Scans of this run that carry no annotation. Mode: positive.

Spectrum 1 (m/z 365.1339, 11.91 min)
90.976|49%
158.964|25%
161.015|2%
226.949|7%
243.097|10%
363.212|3%
365.134|100%

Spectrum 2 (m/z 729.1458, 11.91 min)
706.148|93%
706.483|100%
706.817|64%
707.152|35%
707.482|15%
707.820|5%
725.586|13%
726.590|11%
727.588|3%

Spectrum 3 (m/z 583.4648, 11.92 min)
154.159|9%
155.163|2%
158.963|4%
226.950|5%
267.155|3%
278.282|6%
279.284|2%
301.209|63%
302.211|9%
327.225|100%
328.229|22%
329.238|4%
580.492|5%
580.534|6%
581.506|7%
583.464|71%

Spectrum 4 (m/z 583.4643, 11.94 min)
154.158|11%
158.962|3%
226.952|7%
243.941|2%
278.282|9%
296.297|3%
299.196|3%
301.210|60%
302.213|10%
327.227|100%
328.231|19%
329.234|4%
580.443|2%
580.511|9%
581.516|7%
583.467|68%

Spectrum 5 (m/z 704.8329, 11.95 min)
158.963|22%
226.950|100%
362.923|14%
365.135|49%
380.246|17%
389.248|14%
409.264|19%
438.283|22%
447.289|17%
467.308|24%
467.809|14%
525.351|17%
525.849|15%
621.422|14%
679.456|18%
686.802|14%
687.136|13%
701.467|15%
701.526|13%
701.577|18%
702.573|15%

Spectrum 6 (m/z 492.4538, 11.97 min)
108.081|1%
270.320|1%
477.403|1%
489.356|1%
489.428|2%
490.439|40%
492.455|100%

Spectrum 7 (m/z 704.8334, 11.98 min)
158.963|24%
226.950|100%
365.133|66%
409.264|28%
438.287|34%
447.296|22%
467.308|38%
496.331|37%
505.334|19%
525.348|26%
525.852|18%
554.372|24%
554.880|19%
563.373|22%
583.388|17%
621.414|22%
679.459|28%
701.129|18%
701.576|20%

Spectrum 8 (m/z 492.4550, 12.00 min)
108.080|3%
109.090|1%
112.085|1%
270.315|1%
477.417|1%
489.371|2%
489.423|4%
490.344|2%
490.440|51%
492.455|100%

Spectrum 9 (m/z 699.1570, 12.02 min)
117.090|33%
226.952|77%
313.197|29%
351.220|28%
380.246|52%
389.250|41%
409.266|100%
409.770|33%
438.288|84%
438.790|40%
447.290|38%
467.311|61%
467.810|31%
496.326|61%
496.832|28%
525.352|47%
525.850|32%
554.374|27%
695.478|60%
695.578|30%
695.727|49%
696.589|37%

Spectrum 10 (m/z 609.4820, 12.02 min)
327.226|100%
328.230|20%
329.232|2%
606.540|5%
607.512|4%
609.484|45%

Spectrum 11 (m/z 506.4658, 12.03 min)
488.427|34%
489.424|15%
490.439|6%
491.452|2%
503.355|1%
503.437|5%
504.380|1%
504.453|18%
506.469|100%

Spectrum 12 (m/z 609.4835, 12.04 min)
226.952|2%
327.226|100%
328.230|19%
329.234|3%
606.504|5%
607.512|4%
609.485|39%

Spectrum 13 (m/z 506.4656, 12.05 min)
90.977|1%
129.989|1%
158.966|1%
488.427|36%
489.426|16%
490.435|5%
491.449|2%
492.549|1%
503.439|7%
504.352|1%
504.454|18%
506.469|100%

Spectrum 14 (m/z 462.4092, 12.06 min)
90.976|5%
158.961|5%
226.952|2%
242.247|2%
460.457|3%
462.407|100%

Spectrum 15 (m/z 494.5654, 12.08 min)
90.975|6%
112.086|5%
158.964|8%
226.950|5%
386.376|3%
491.441|16%
492.456|100%
494.566|77%

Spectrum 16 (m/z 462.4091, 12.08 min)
90.977|9%
158.964|9%
226.949|3%
459.329|3%
462.409|100%

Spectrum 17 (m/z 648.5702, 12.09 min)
90.976|3%
158.963|5%
226.952|10%
243.939|3%
249.110|4%
301.214|2%
327.229|4%
337.104|100%
338.108|13%
583.462|2%
609.479|3%
630.661|2%
645.540|5%
645.585|3%
646.547|11%
648.571|99%

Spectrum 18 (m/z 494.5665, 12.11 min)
70.067|4%
90.977|9%
112.087|3%
158.964|13%
226.950|7%
242.284|2%
491.441|13%
492.456|100%
494.566|87%

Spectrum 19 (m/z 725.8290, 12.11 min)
226.952|2%
706.151|98%
706.486|100%
706.820|56%
707.156|27%
707.490|11%
707.834|2%
724.002|4%
724.252|7%
725.835|41%

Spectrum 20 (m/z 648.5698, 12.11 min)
158.965|6%
226.951|10%
243.943|3%
249.108|2%
323.256|2%
327.228|4%
330.882|2%
337.103|79%
338.106|9%
466.862|3%
583.468|2%
609.501|2%
645.489|4%
646.550|9%
648.569|100%

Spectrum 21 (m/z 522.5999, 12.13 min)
139.112|3%
158.963|2%
184.886|2%
252.875|3%
270.317|3%
322.865|1%
386.378|5%
387.381|2%
504.403|1%
504.456|15%
505.466|6%
519.338|3%
519.421|2%
519.473|5%
520.369|1%
520.488|38%
520.584|6%
522.599|100%

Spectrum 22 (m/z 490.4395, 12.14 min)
80.949|2%
90.976|3%
158.964|8%
216.921|5%
226.950|4%
240.918|9%
270.316|2%
308.904|2%
487.360|23%
488.363|10%
488.426|21%
490.441|100%

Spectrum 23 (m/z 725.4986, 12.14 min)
158.965|3%
226.951|6%
706.151|95%
706.487|100%
706.719|2%
706.822|59%
707.155|24%
707.490|9%
723.997|4%
725.502|40%

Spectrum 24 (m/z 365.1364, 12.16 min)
90.977|100%
158.965|78%
184.886|3%
226.951|27%
243.102|2%
365.136|18%

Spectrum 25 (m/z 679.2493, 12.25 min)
220.931|2%
250.938|3%
300.917|7%
337.105|55%
338.108|10%
339.108|3%
350.893|6%
365.069|2%
365.136|100%
366.139|21%
380.895|4%
492.844|2%

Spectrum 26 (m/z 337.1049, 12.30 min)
84.959|10%
105.033|6%
158.928|16%
160.989|5%
176.940|11%
179.000|7%
186.924|6%
192.908|5%
194.947|11%
197.013|4%
214.914|9%
215.023|6%
222.947|5%
232.930|27%
250.938|24%
251.943|6%
280.903|7%
290.899|4%
290.925|5%
295.893|7%
304.883|6%
337.105|100%

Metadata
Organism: Homo sapiens
Acquired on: impact
Preparation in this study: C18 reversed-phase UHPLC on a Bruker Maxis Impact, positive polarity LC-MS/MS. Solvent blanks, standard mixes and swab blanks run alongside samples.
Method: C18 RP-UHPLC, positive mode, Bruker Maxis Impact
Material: Stool
Study: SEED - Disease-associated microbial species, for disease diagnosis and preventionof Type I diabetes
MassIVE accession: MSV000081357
